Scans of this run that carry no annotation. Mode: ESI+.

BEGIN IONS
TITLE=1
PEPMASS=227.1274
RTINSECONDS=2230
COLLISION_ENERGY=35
209.0389 999
191.0658 316
167.1435 43
84.9339 32
163.0625 24
145.0840 16
END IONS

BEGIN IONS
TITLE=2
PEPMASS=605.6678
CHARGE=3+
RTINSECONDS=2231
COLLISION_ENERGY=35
485.5154 999
665.1805 236
729.2284 219
846.5168 155
535.1005 141
568.0267 107
847.4658 105
872.5881 101
486.5491 88
730.0986 83
594.2615 75
341.1959 63
969.5295 59
970.6477 46
END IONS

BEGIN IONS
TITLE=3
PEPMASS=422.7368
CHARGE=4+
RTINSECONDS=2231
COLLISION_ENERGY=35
499.5500 999
333.5027 430
592.3205 177
451.0016 135
293.1615 110
482.1765 107
500.6222 75
531.2025 74
593.3702 59
549.0996 56
691.3831 52
605.7328 46
574.3566 34
692.4698 27
END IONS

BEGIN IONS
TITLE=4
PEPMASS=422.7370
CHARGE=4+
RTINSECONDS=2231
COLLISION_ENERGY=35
499.5591 999
333.4366 344
592.3158 186
293.1977 112
450.8988 109
482.2361 105
605.6103 62
593.3388 57
500.4737 50
531.2554 42
691.3792 41
451.6602 39
548.9051 33
273.7366 27
END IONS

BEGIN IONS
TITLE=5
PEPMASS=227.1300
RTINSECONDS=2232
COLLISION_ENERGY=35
209.0375 999
191.0597 400
166.9918 41
85.0257 37
163.0638 26
149.0248 16
143.0476 12
END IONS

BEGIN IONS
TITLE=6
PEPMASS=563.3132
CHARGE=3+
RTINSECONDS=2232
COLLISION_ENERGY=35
722.4647 999
723.2415 894
549.1541 385
605.6453 333
679.1996 274
476.3481 272
499.4203 176
713.7228 159
796.0831 142
551.7274 108
500.1459 103
796.7049 103
787.2310 80
245.0799 71
END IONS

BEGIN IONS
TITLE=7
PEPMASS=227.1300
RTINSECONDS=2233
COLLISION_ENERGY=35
209.0434 999
191.0528 380
84.9553 40
167.1253 35
163.0435 17
142.9587 13
145.0518 10
149.0550 10
END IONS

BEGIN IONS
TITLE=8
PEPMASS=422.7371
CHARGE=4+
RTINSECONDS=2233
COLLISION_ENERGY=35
499.5545 999
333.3636 316
592.3162 165
549.0016 119
451.0390 96
293.2333 90
605.8139 69
531.2085 66
500.4024 59
482.3125 56
691.2581 44
593.3544 35
574.3528 30
479.3376 22
END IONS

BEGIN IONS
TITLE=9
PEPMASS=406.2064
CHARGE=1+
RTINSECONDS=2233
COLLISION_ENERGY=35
228.0602 999
227.0737 790
389.3402 415
390.0584 157
398.4688 86
368.9492 76
209.0274 40
191.1174 37
371.3604 36
379.3916 27
360.9730 24
210.2424 21
361.9930 17
347.3283 17
END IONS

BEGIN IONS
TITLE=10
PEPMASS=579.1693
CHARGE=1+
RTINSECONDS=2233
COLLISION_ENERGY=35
417.0989 999
255.0748 777
464.1926 23
457.2119 15
545.2461 11
558.8768 10
569.5123 10
END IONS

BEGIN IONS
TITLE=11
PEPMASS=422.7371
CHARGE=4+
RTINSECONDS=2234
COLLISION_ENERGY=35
499.5474 999
333.4271 439
592.3256 187
500.4820 119
482.4209 113
451.0812 95
593.3876 70
691.4474 55
549.1507 55
605.5657 43
531.3699 35
574.2659 30
273.6426 27
679.2302 20
END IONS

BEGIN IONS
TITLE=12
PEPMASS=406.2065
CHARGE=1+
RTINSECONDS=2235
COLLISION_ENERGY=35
228.1698 999
227.0536 593
390.3409 49
210.1335 43
361.3383 29
209.2305 22
341.7613 20
348.2117 19
375.9130 19
192.1041 17
379.2018 16
393.2956 16
388.8867 15
371.2964 14
END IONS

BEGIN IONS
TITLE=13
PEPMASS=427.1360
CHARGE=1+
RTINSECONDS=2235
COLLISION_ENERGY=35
367.1898 999
352.9939 399
409.0531 384
324.3066 368
381.0427 358
309.0555 126
415.8035 125
419.3958 113
325.0753 108
147.0347 100
368.2635 93
364.1571 72
418.6905 69
378.4063 69
END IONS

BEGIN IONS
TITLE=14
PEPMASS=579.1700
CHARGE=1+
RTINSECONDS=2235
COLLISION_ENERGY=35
417.0409 999
255.0820 665
464.3165 23
542.2480 14
560.0862 13
END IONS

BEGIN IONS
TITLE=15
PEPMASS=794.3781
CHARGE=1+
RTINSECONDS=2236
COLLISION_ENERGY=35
776.2471 999
769.3719 827
779.1872 532
704.7700 512
782.8652 481
665.4164 434
741.4509 383
649.9974 367
746.7983 354
740.1487 320
749.1304 274
754.7085 269
518.3104 246
785.4609 242
END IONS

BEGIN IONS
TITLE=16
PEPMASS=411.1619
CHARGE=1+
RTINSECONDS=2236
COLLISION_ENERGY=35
249.0839 999
393.2199 512
401.4675 212
365.3825 164
369.3207 138
351.2604 137
307.9593 137
291.3453 136
390.1515 107
321.2565 72
254.8829 61
389.0886 58
293.9661 48
353.3065 37
END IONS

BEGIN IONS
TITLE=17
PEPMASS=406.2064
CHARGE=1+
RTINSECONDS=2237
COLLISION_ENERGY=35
228.1116 999
227.0670 523
389.8985 380
389.0363 202
209.8869 110
398.0446 110
355.0065 68
192.1452 41
362.9768 31
181.0606 29
274.0520 28
253.3201 27
361.2359 20
320.8877 20
END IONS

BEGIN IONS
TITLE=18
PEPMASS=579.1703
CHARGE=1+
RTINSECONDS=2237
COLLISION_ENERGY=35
417.1241 999
255.0966 593
566.2289 21
540.0032 18
561.2914 18
560.2037 17
545.8809 16
497.7026 11
464.2214 11
564.2142 11
END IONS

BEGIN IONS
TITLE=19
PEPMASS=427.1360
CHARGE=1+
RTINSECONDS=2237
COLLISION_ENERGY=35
367.1355 999
323.9879 679
409.0025 463
391.1223 377
381.0726 372
352.9733 313
364.3050 149
387.0960 143
361.7834 137
383.4091 114
264.9494 105
353.6689 97
339.2156 96
345.0582 93
END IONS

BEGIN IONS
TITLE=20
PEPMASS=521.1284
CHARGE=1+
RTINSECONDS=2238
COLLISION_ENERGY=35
503.1462 999
423.2683 101
485.2259 60
477.1814 41
459.5149 22
335.3421 18
475.2228 16
472.4962 15
425.9261 13
350.9955 13
464.0256 12
479.2156 12
397.8461 10
END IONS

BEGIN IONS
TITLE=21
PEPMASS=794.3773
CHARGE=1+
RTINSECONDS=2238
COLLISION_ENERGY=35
783.5267 999
758.1695 957
733.4517 793
769.6347 723
782.2171 675
778.0589 521
721.8547 409
776.6110 405
777.3304 350
738.9816 333
771.4089 331
772.8450 305
586.1793 287
288.3567 264
END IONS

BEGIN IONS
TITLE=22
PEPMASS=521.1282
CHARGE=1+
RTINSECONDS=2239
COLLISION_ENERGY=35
503.1701 999
423.1569 61
475.2054 54
477.2407 34
512.1235 25
423.9869 19
471.0779 16
505.0142 16
463.2389 11
341.0229 11
444.2882 11
409.8595 10
END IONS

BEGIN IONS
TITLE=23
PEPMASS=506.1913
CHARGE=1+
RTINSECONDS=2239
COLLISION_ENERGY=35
315.2270 999
478.3310 639
489.2613 610
461.2908 292
460.1678 96
488.1538 38
269.1781 31
298.1519 18
475.4400 15
258.1750 15
426.1442 13
343.0941 12
227.0083 10
173.0385 10
END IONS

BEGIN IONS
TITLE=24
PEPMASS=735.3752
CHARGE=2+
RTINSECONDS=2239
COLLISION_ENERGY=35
1040.6096 999
430.2475 692
1041.5779 303
772.6019 269
826.3433 235
472.3112 227
698.4160 211
885.6209 204
998.5607 197
1022.5786 190
662.4885 171
431.2691 134
1323.8132 134
726.5739 120
END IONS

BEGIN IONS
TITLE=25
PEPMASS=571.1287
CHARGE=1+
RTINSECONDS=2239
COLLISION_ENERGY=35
552.7459 999
559.0653 290
535.1680 267
372.9261 201
513.8443 163
526.4404 143
529.6041 142
547.6677 136
544.2631 136
564.4981 131
515.6284 125
354.9209 115
372.2578 101
181.0161 94
END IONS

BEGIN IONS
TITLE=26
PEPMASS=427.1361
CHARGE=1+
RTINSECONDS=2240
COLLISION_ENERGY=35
367.2330 999
408.9026 884
366.3826 562
353.0817 553
308.9238 403
324.3179 221
146.9770 219
381.0288 209
385.9702 144
415.1276 143
364.3189 125
344.7326 119
357.7438 116
291.2475 107
END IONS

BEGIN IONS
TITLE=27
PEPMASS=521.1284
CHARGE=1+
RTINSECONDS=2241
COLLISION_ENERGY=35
503.1069 999
475.1899 52
477.3266 50
423.2783 40
485.1298 36
511.5870 24
297.2072 21
405.0940 16
512.3942 15
503.8970 14
459.7810 13
510.0001 12
484.1393 12
END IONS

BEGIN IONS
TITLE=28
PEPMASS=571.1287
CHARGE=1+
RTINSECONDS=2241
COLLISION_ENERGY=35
559.1472 999
373.1341 593
552.8705 555
181.1488 320
553.7278 264
499.4199 233
565.4678 228
354.9771 213
527.0558 196
421.2911 146
283.1485 129
455.4003 120
535.0416 112
408.7720 107
END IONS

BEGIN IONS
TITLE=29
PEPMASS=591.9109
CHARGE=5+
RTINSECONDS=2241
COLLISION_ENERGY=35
722.6559 999
499.5007 745
1998.6102 541
621.2375 523
1899.1202 490
1999.4490 431
635.1448 358
1923.9630 346
577.0331 335
1984.0565 299
548.8932 277
1968.6434 275
505.1404 259
1984.8352 258
END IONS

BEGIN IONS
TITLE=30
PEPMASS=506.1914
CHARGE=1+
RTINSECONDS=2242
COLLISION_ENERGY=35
315.1939 999
489.2895 980
478.2524 808
461.2289 362
460.2039 128
488.1800 75
269.1684 26
297.9334 19
279.3118 17
340.3941 12
258.1586 12
421.6652 11
END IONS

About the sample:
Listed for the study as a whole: food metagenome, blank sample
Mass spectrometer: LTQ-FT (Thermo Fisher Scientific)
Sample: organism: food metagenome; food: Tofu
Title: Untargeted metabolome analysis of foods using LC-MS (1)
